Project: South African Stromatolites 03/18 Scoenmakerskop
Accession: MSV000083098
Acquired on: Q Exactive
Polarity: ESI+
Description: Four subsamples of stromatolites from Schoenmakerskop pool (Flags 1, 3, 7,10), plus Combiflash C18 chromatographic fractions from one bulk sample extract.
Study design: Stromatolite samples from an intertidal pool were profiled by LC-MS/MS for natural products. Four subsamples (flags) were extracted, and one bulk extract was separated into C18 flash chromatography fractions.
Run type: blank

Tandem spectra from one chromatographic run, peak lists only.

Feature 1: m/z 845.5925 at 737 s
[91.905, 2], [421.239, 9], [422.252, 1], [449.272, 2], [460.383, 1], [479.245, 4], [493.260, 6], [494.269, 7], [507.274, 3], [566.289, 14], [567.297, 65], [577.320, 2], [709.599, 1], [799.590, 2], [801.573, 6], [814.226, 1], [827.585, 8], [845.593, 100]

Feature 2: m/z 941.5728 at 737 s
[98.015, 2], [129.070, 3], [512.215, 6], [513.214, 4], [555.237, 100], [587.262, 8], [599.229, 4], [631.251, 18], [663.278, 86], [782.999, 3], [849.175, 3], [939.473, 3], [941.575, 50]

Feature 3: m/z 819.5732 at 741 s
[91.902, 3], [91.907, 4], [91.926, 2], [158.907, 3], [198.974, 9], [362.795, 3], [539.260, 5], [540.268, 10], [541.269, 6], [724.088, 3], [751.600, 4], [753.949, 3], [775.552, 12], [801.570, 15], [819.575, 100]

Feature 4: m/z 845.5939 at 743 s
[91.906, 3], [109.063, 1], [355.811, 2], [407.225, 3], [421.240, 9], [449.271, 3], [479.243, 7], [483.714, 2], [493.262, 7], [494.269, 11], [507.275, 3], [566.288, 23], [567.297, 93], [568.262, 2], [801.563, 3], [827.581, 3], [845.593, 100]

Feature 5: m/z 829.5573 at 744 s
[81.070, 3], [91.905, 3], [437.233, 8], [479.245, 25], [480.252, 11], [481.222, 4], [495.239, 3], [505.223, 3], [510.262, 7], [523.234, 18], [524.235, 8], [535.268, 5], [537.252, 3], [551.237, 3], [552.273, 100], [553.279, 49], [786.542, 3], [829.558, 51]

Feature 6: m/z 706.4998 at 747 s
[85.028, 4], [91.903, 4], [113.059, 8], [115.087, 11], [164.092, 8], [184.074, 10], [327.075, 6], [355.282, 4], [377.266, 11], [383.141, 25], [390.297, 3], [439.204, 55], [495.266, 100], [551.329, 57], [607.391, 55], [619.489, 96], [632.521, 25], [663.454, 42]

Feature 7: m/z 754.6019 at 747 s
[91.905, 3], [95.086, 3], [104.107, 4], [118.086, 8], [144.102, 3], [236.150, 18], [252.144, 22], [472.361, 5], [490.374, 6], [498.382, 8], [502.408, 5], [516.390, 10], [596.343, 3], [618.341, 3], [667.528, 100], [680.559, 34], [695.546, 3], [696.584, 13]

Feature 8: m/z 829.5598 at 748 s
[95.086, 2], [437.233, 4], [438.239, 2], [479.244, 28], [480.249, 13], [481.225, 4], [495.241, 3], [505.224, 3], [510.263, 5], [511.270, 2], [523.235, 20], [524.234, 6], [525.287, 2], [535.272, 3], [537.248, 2], [552.273, 100], [553.280, 44], [829.558, 61]

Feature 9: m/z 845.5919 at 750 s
[91.903, 1], [239.095, 4], [259.271, 2], [388.427, 2], [407.225, 2], [421.240, 15], [449.273, 3], [476.259, 3], [479.246, 7], [493.259, 6], [494.264, 8], [505.227, 3], [507.270, 3], [521.254, 13], [539.266, 5], [566.288, 23], [567.299, 100], [845.593, 97]

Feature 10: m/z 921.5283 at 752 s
[91.903, 3], [291.006, 2], [483.218, 5], [493.178, 4], [513.231, 2], [519.193, 12], [537.203, 10], [549.203, 10], [555.207, 2], [565.203, 20], [575.185, 8], [583.212, 3], [593.193, 17], [625.221, 100], [642.223, 4], [643.232, 24], [786.853, 2], [903.522, 4]

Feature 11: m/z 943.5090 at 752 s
[91.905, 11], [187.817, 6], [535.210, 11], [541.253, 8], [547.233, 16], [557.220, 10], [563.263, 9], [570.224, 8], [571.187, 73], [585.248, 15], [589.199, 10], [607.258, 13], [615.177, 25], [629.240, 17], [636.861, 7], [647.205, 17], [665.214, 100], [943.513, 49]

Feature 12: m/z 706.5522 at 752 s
[81.070, 2], [83.086, 2], [85.028, 4], [91.902, 2], [91.907, 3], [95.086, 2], [113.060, 8], [115.087, 11], [164.093, 4], [184.073, 11], [355.285, 4], [377.266, 9], [390.298, 3], [456.369, 3], [551.515, 2], [619.490, 100], [632.521, 19], [706.550, 60]

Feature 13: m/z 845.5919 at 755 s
[91.904, 2], [239.096, 1], [421.239, 7], [435.257, 1], [449.274, 1], [479.246, 4], [493.260, 4], [494.267, 6], [495.314, 1], [507.277, 2], [521.257, 3], [539.267, 1], [566.290, 13], [567.298, 53], [577.319, 1], [595.328, 3], [801.568, 2], [845.594, 100]

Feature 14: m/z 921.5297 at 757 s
[483.222, 4], [493.175, 4], [509.174, 2], [513.227, 2], [519.195, 13], [520.164, 2], [537.207, 8], [549.205, 13], [555.217, 2], [565.200, 21], [575.182, 6], [582.204, 2], [583.212, 5], [593.195, 15], [625.222, 100], [642.223, 5], [643.232, 21], [903.527, 4]

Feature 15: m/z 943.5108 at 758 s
[509.231, 7], [531.239, 4], [535.211, 13], [541.263, 4], [547.235, 5], [553.220, 5], [563.263, 6], [570.224, 7], [571.187, 58], [585.249, 14], [589.196, 6], [607.257, 4], [615.177, 31], [621.223, 10], [629.239, 13], [647.203, 14], [665.214, 100], [943.513, 52]

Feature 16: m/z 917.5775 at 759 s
[458.209, 18], [485.199, 12], [519.239, 10], [533.255, 7], [536.243, 8], [551.263, 16], [561.249, 20], [565.245, 12], [579.260, 22], [589.239, 11], [590.256, 6], [621.271, 100], [623.253, 8], [638.274, 15], [639.282, 65], [857.833, 7], [899.563, 17], [917.566, 35]

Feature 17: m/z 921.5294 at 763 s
[91.903, 1], [483.218, 5], [493.178, 3], [509.171, 1], [519.194, 13], [520.167, 2], [521.211, 2], [537.207, 9], [549.205, 12], [555.223, 4], [565.200, 21], [575.182, 6], [583.209, 5], [593.195, 16], [625.222, 100], [642.223, 7], [643.232, 21], [903.516, 4]

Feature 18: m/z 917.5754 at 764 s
[91.907, 5], [458.210, 14], [485.195, 13], [502.237, 10], [530.229, 11], [533.254, 11], [551.263, 11], [561.250, 15], [578.256, 8], [579.262, 17], [589.248, 10], [590.250, 7], [621.271, 100], [623.253, 7], [638.274, 12], [639.282, 59], [899.566, 19], [917.569, 27]

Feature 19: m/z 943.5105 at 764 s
[509.231, 10], [535.209, 14], [541.257, 5], [547.235, 4], [553.222, 5], [557.221, 5], [563.264, 6], [570.223, 7], [571.188, 80], [585.250, 13], [589.197, 8], [607.258, 5], [615.178, 32], [621.227, 13], [629.238, 13], [647.204, 16], [665.214, 100], [943.510, 53]

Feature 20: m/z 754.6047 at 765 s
[81.070, 4], [97.101, 3], [104.107, 4], [118.086, 5], [236.149, 16], [237.153, 3], [252.145, 22], [376.912, 4], [472.364, 5], [490.377, 5], [498.375, 4], [510.717, 3], [516.390, 8], [559.621, 3], [667.528, 100], [680.559, 34], [696.578, 9], [754.613, 82]

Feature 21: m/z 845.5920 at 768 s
[91.905, 2], [247.242, 1], [407.224, 2], [421.239, 14], [449.269, 3], [465.228, 2], [476.256, 2], [479.247, 7], [493.260, 9], [494.270, 8], [507.274, 4], [566.289, 23], [567.297, 99], [629.704, 2], [741.611, 2], [845.592, 100]

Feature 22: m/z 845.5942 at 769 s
[88.917, 2], [91.904, 3], [102.984, 2], [181.219, 2], [421.239, 14], [435.253, 3], [449.271, 4], [479.245, 6], [493.260, 10], [494.266, 10], [507.276, 2], [566.288, 23], [567.297, 100], [642.023, 2], [845.592, 98]

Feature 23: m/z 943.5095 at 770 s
[509.232, 9], [531.238, 8], [535.212, 11], [541.258, 8], [553.220, 5], [557.218, 7], [563.266, 7], [570.225, 5], [571.188, 66], [585.248, 15], [589.198, 8], [607.253, 7], [615.176, 27], [621.225, 9], [629.240, 10], [647.209, 18], [665.214, 100], [943.511, 59]

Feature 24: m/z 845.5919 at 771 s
[99.030, 1], [407.221, 2], [421.241, 12], [449.268, 4], [479.245, 8], [493.260, 7], [494.269, 11], [507.277, 4], [566.289, 19], [567.297, 100], [845.593, 93]

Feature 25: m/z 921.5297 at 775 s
[91.905, 4], [128.077, 2], [153.012, 2], [382.796, 2], [493.179, 2], [519.196, 13], [520.168, 3], [537.206, 9], [549.208, 11], [555.214, 2], [565.200, 16], [575.187, 4], [583.212, 3], [593.197, 14], [625.222, 100], [642.224, 4], [643.233, 21], [903.514, 4]

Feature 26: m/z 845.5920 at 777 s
[91.903, 2], [128.058, 2], [190.838, 2], [192.239, 2], [270.116, 2], [421.240, 14], [449.271, 4], [479.244, 6], [493.260, 7], [494.267, 8], [522.567, 2], [539.267, 2], [549.249, 5], [566.290, 21], [566.376, 3], [567.297, 92], [845.592, 100]

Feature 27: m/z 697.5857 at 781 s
[91.906, 3], [142.105, 2], [144.102, 1], [202.998, 5], [221.009, 2], [236.149, 11], [237.153, 4], [401.315, 27], [443.350, 2], [455.357, 3], [459.383, 2], [460.358, 1], [461.357, 2], [472.357, 2], [473.365, 4], [501.405, 2], [517.989, 1], [697.584, 100]

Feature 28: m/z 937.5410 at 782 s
[91.904, 5], [121.143, 3], [186.018, 3], [221.792, 3], [475.575, 4], [551.123, 5], [551.207, 100], [627.223, 19], [659.247, 54], [937.545, 29]

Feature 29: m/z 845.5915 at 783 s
[87.892, 1], [91.903, 3], [143.000, 2], [148.167, 2], [226.103, 2], [317.863, 2], [372.865, 2], [421.240, 15], [449.271, 4], [476.252, 2], [479.245, 7], [493.260, 8], [494.267, 7], [507.276, 4], [566.289, 22], [567.297, 100], [737.831, 2], [845.592, 92]

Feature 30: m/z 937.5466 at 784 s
[143.128, 2], [428.826, 3], [551.206, 100], [627.222, 14], [659.248, 48], [937.539, 21]
